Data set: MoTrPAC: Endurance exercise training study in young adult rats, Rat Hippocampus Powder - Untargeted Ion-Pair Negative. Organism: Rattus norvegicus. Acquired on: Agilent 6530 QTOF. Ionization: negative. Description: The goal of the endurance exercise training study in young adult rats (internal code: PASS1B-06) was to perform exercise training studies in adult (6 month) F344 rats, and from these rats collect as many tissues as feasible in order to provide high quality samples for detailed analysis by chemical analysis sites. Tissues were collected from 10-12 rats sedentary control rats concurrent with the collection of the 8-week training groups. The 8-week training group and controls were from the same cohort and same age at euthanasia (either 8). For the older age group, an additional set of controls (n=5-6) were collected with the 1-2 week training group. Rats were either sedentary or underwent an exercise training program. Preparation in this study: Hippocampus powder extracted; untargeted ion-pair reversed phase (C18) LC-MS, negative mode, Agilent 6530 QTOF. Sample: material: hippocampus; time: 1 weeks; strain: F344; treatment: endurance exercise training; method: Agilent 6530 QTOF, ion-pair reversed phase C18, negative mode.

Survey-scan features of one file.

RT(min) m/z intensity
13.48 901.053 1.6e3
13.48 768.044 1.6e3
13.48 633.025 1.5e3
13.48 635.034 1.5e3
13.48 631.025 1.4e3
13.48 933.058 1.2e3
13.48 668.036 1.2e3
13.48 734.051 1.2e3
13.48 642.045 1.2e3
13.48 929.071 1.2e3
13.48 662.041 1.1e3
13.48 937.051 1.1e3
13.48 882.056 1.0e3
13.48 987.059 9.4e2
13.49 791.044 2.5e3
13.49 316.921 2.3e3
13.49 651.032 2.2e3
13.49 781.042 2.1e3
13.49 669.032 1.8e3
13.49 737.045 1.8e3
13.49 511.017 1.7e3
13.49 682.036 1.5e3
13.49 696.044 1.3e3
13.49 945.057 1.3e3
13.49 943.056 1.2e3
13.49 583.033 1.2e3
13.49 614.030 1.0e3
13.49 884.051 1.0e3
13.49 961.074 1.0e3
13.49 959.074 9.8e2
13.49 565.037 9.6e2
13.51 783.048 2.7e3
13.51 823.050 2.5e3
13.51 775.045 2.5e3
13.51 757.042 2.4e3
13.51 677.034 2.2e3
13.51 841.052 2.1e3
13.51 707.029 2.1e3
13.51 853.057 1.9e3
13.51 637.034 1.8e3
13.51 631.031 1.6e3
13.51 903.065 1.5e3
13.51 601.022 1.5e3
13.51 913.064 1.5e3
13.51 810.043 1.3e3
13.51 724.045 1.3e3
13.51 484.275 1.3e3
13.51 652.045 1.3e3
13.51 774.045 1.2e3
13.51 927.064 1.1e3
13.51 589.026 1.0e3
13.53 761.041 2.7e3
13.53 807.048 2.3e3
13.53 719.037 2.3e3
13.53 759.041 2.3e3
13.53 771.046 2.2e3
13.53 837.054 2.0e3
13.53 735.050 2.0e3
13.53 619.025 2.0e3
13.53 881.063 1.8e3
13.53 889.062 1.6e3
13.53 527.298 1.5e3
13.53 820.064 1.4e3
13.53 893.052 1.4e3
13.53 941.071 1.3e3
13.53 828.067 1.2e3
13.53 947.068 1.2e3
13.53 636.025 1.2e3
13.53 900.040 1.2e3
13.53 800.042 1.1e3
13.53 676.043 1.1e3
13.53 634.035 1.1e3
13.53 955.053 1.0e3
13.53 664.037 1.0e3
13.53 657.083 9.3e2
13.53 561.022 9.1e2
13.54 691.038 2.4e3
13.54 801.043 2.4e3
13.54 815.045 2.3e3
13.54 717.041 2.1e3
13.54 731.035 2.0e3
13.54 847.050 2.0e3
13.54 859.057 1.8e3
13.54 766.052 1.8e3
13.54 879.055 1.7e3
13.54 716.040 1.6e3
13.54 641.029 1.6e3
13.54 639.019 1.5e3
13.54 812.044 1.5e3
13.54 684.038 1.4e3
13.54 686.041 1.4e3
13.54 782.058 1.3e3
13.54 587.014 1.3e3
13.54 850.054 1.3e3
13.54 872.051 1.2e3
13.54 916.061 9.6e2
13.56 733.037 2.7e3
13.56 779.051 2.6e3
13.56 825.051 2.5e3
13.56 697.038 2.5e3
13.56 773.044 2.3e3
13.56 763.045 2.1e3
13.56 861.058 2.0e3
13.56 885.067 1.8e3
13.56 671.035 1.7e3
13.56 891.047 1.6e3
13.56 702.054 1.5e3
13.56 917.070 1.4e3
13.56 874.061 1.4e3
13.56 842.056 1.4e3
13.56 656.043 1.0e3
13.56 904.076 9.8e2
13.58 447.133 3.4e3
13.58 821.052 3.0e3
13.58 725.037 2.8e3
13.58 751.040 2.6e3
13.58 711.036 2.1e3
13.58 795.046 2.1e3
13.58 851.054 1.9e3
13.58 883.059 1.9e3
13.58 633.034 1.5e3
13.58 551.030 1.1e3
13.59 727.037 2.8e3
13.59 739.039 2.7e3
13.59 787.047 2.6e3
13.59 833.056 2.5e3
13.59 713.033 2.4e3
13.59 831.051 2.2e3
13.59 769.046 2.1e3
13.59 847.061 2.1e3
13.59 855.061 2.0e3
13.59 867.058 1.9e3
13.59 812.058 1.6e3
13.59 617.087 1.3e3
13.59 915.065 1.2e3
13.59 892.075 1.2e3
13.59 510.129 1.1e3
13.59 605.024 1.1e3
13.61 789.051 2.4e3
13.61 803.048 2.3e3
13.61 745.034 2.3e3
13.61 695.032 1.9e3
13.61 839.049 1.9e3
13.61 667.033 1.8e3
13.61 735.038 1.8e3
13.61 786.044 1.7e3
13.61 875.055 1.6e3
13.61 645.034 1.5e3
13.61 762.055 1.3e3
13.61 907.068 1.3e3
13.61 945.073 1.1e3
13.63 448.174 2.9e3
13.63 779.041 2.8e3
13.63 669.023 2.6e3
13.63 805.048 2.3e3
13.63 673.027 1.7e3
13.63 756.046 1.7e3
13.63 880.062 1.4e3
13.63 712.049 1.4e3
13.63 754.043 1.4e3
13.63 631.020 1.3e3
13.63 866.062 1.3e3
13.63 599.019 1.2e3
13.63 925.062 1.2e3
13.64 445.201 2.0e3
13.64 677.037 1.7e3
13.64 752.046 1.5e3
13.64 607.027 1.4e3
13.64 726.050 1.4e3
13.64 732.037 1.3e3
13.64 902.060 1.2e3
13.64 664.036 1.2e3
13.64 900.053 1.0e3
13.64 581.021 9.8e2
13.64 958.056 9.2e2
13.64 985.007 9.1e2
13.66 737.032 2.2e3
13.66 817.063 1.9e3
13.66 816.056 1.7e3
13.66 758.053 1.5e3
13.66 653.027 1.4e3
13.66 657.030 1.4e3
13.66 706.042 1.3e3
13.66 696.042 1.3e3
13.66 672.049 1.0e3
13.66 648.031 1.0e3
13.66 607.018 9.8e2
13.66 955.972 9.4e2
13.68 362.158 2.4e3
13.68 845.053 2.1e3
13.68 818.050 1.7e3
13.68 770.050 1.7e3
13.68 760.046 1.5e3
13.68 359.185 1.4e3
13.68 647.023 1.4e3
13.68 710.048 1.4e3
13.68 905.070 1.4e3
13.68 750.030 1.4e3
13.68 897.058 1.4e3
13.68 591.022 1.2e3
13.68 444.161 1.1e3
13.68 908.057 1.1e3
13.68 625.025 1.0e3
13.68 914.068 9.6e2
13.68 982.037 9.5e2
13.69 797.049 2.6e3
13.69 741.042 2.5e3
13.69 809.048 2.3e3
13.69 819.057 2.3e3
13.69 843.055 2.2e3
13.69 813.049 2.2e3
13.69 703.038 2.0e3
13.69 793.052 2.0e3
13.69 869.058 1.9e3
13.69 277.181 1.7e3
13.69 629.020 1.5e3
13.69 611.017 1.2e3
13.69 918.065 1.1e3
13.69 670.027 1.0e3
13.69 932.068 9.6e2
13.69 931.067 9.5e2
13.71 701.026 2.6e3
13.71 767.045 2.0e3
13.71 773.051 1.9e3
13.71 707.030 1.8e3
13.71 824.059 1.8e3
13.71 856.054 1.7e3
13.71 792.049 1.6e3
13.71 691.029 1.5e3
13.71 679.027 1.5e3
13.71 735.050 1.5e3
13.71 605.008 1.5e3
13.71 808.047 1.4e3
13.71 830.060 1.4e3
13.71 736.042 1.4e3
13.71 800.059 1.4e3
13.71 708.044 1.4e3
13.71 645.022 1.3e3
13.71 888.063 1.1e3
13.71 599.011 1.0e3
13.73 749.044 2.2e3
13.73 801.051 2.2e3
13.73 763.036 2.1e3
13.73 777.039 1.9e3
13.73 865.055 1.9e3
13.73 753.041 1.9e3
13.73 826.049 1.5e3
13.73 1123.013 1.5e3
13.73 540.315 1.5e3
13.73 617.027 1.3e3
13.73 896.071 1.3e3
13.73 893.064 1.3e3
13.73 752.052 1.3e3
13.73 924.057 1.2e3
13.73 882.064 1.2e3
13.73 945.051 1.1e3
13.73 890.062 1.1e3
13.73 631.028 1.0e3
13.73 928.056 9.7e2
13.74 656.831 3.2e3
13.74 827.050 2.1e3
13.74 771.039 1.9e3
13.74 788.044 1.8e3
13.74 797.038 1.8e3
13.74 723.034 1.7e3
13.74 834.059 1.7e3
13.74 840.062 1.6e3
13.74 731.039 1.6e3
13.74 798.052 1.6e3
13.74 735.036 1.5e3
13.74 848.061 1.4e3
13.74 794.046 1.4e3
13.74 816.047 1.4e3
13.74 888.070 1.2e3
13.74 863.046 1.1e3
13.74 472.258 1.0e3
13.76 757.526 3.4e3
13.76 995.659 2.1e3
13.76 796.495 2.1e3
13.76 685.020 1.9e3
13.76 699.033 1.7e3
13.76 811.044 1.7e3
13.76 831.054 1.7e3
13.76 855.048 1.7e3
13.76 814.053 1.7e3
13.76 833.050 1.6e3
13.76 806.055 1.6e3
13.76 772.046 1.5e3
13.76 762.044 1.5e3
13.76 653.016 1.5e3
13.76 836.057 1.5e3
13.76 782.048 1.5e3
13.76 885.055 1.4e3
13.76 860.050 1.3e3
13.76 864.062 1.1e3
13.76 878.051 1.1e3
13.76 1040.044 1.0e3
13.76 898.083 9.7e2
13.76 911.040 9.4e2
13.78 141.017 3.6e3
13.78 525.343 3.4e3
13.78 835.566 1.8e3
13.78 852.051 1.6e3
13.78 820.050 1.6e3
13.78 832.059 1.6e3
13.78 782.480 1.5e3
13.78 804.527 1.5e3
13.78 832.589 1.4e3
13.78 842.052 1.4e3
13.78 793.524 1.2e3
13.78 778.050 1.2e3
13.78 764.058 1.1e3
13.78 597.014 1.0e3
13.79 838.062 1.6e3
13.79 689.030 1.5e3
13.79 784.052 1.5e3
13.79 737.038 1.5e3
13.79 862.063 1.5e3
13.79 859.056 1.4e3
13.79 871.044 1.4e3
13.79 844.064 1.4e3
13.79 792.040 1.3e3
13.79 760.036 1.3e3
13.79 897.042 1.3e3
13.79 744.051 1.2e3
13.79 858.064 1.1e3
13.79 910.064 1.0e3
13.81 695.038 1.5e3
13.81 823.044 1.4e3
13.81 860.064 1.4e3
13.81 730.057 1.2e3
13.81 714.028 1.2e3
13.81 621.023 1.1e3
13.81 726.043 1.1e3
13.81 913.083 1.1e3
13.81 900.058 1.0e3
13.83 498.293 1.6e3
13.83 835.049 1.6e3
13.83 1122.999 1.4e3
13.83 732.036 1.2e3
13.83 874.056 1.2e3
13.83 872.058 1.1e3
13.83 667.015 1.1e3
13.83 909.050 9.8e2
13.83 718.019 9.2e2
13.83 934.068 9.1e2
13.84 741.809 3.4e3
13.84 811.058 1.8e3
13.84 751.030 1.7e3
13.84 854.066 1.5e3
13.84 802.055 1.4e3
13.84 766.058 1.3e3
13.84 878.061 1.2e3
13.84 641.028 1.2e3
13.84 913.042 1.1e3
13.86 868.064 2.3e3
13.86 750.041 1.4e3
13.86 818.055 1.3e3
13.86 514.361 1.2e3
13.86 898.064 1.1e3
13.86 938.063 9.2e2
13.88 850.069 1.5e3
13.88 717.033 1.4e3
13.88 767.037 1.3e3
13.88 287.122 1.3e3
13.88 1053.037 1.1e3
13.88 782.042 1.0e3
13.89 681.015 1.8e3
13.89 407.278 1.7e3
13.89 774.048 1.3e3
13.89 852.057 1.3e3
13.89 722.037 1.1e3
13.89 667.025 1.1e3
13.89 687.017 1.1e3
13.89 645.027 1.0e3
13.89 886.057 1.0e3
13.89 1171.074 9.7e2
13.91 367.213 3.6e3
13.91 847.053 1.5e3
13.91 894.067 1.2e3
13.91 768.054 1.2e3
13.91 919.043 1.0e3
13.91 902.079 1.0e3
13.91 752.038 1.0e3
13.93 707.032 1.3e3
13.93 939.044 1.2e3
13.93 763.027 1.2e3
13.93 849.075 1.2e3
13.93 773.037 1.2e3
13.93 787.046 1.2e3
13.93 764.041 1.1e3
13.93 955.050 9.4e2
13.94 1040.034 1.2e3
13.94 704.049 1.1e3
13.94 814.060 1.0e3
13.94 697.033 9.6e2
13.94 647.023 9.3e2
13.96 473.221 1.8e3
13.96 1183.049 1.6e3
13.96 1195.053 1.5e3
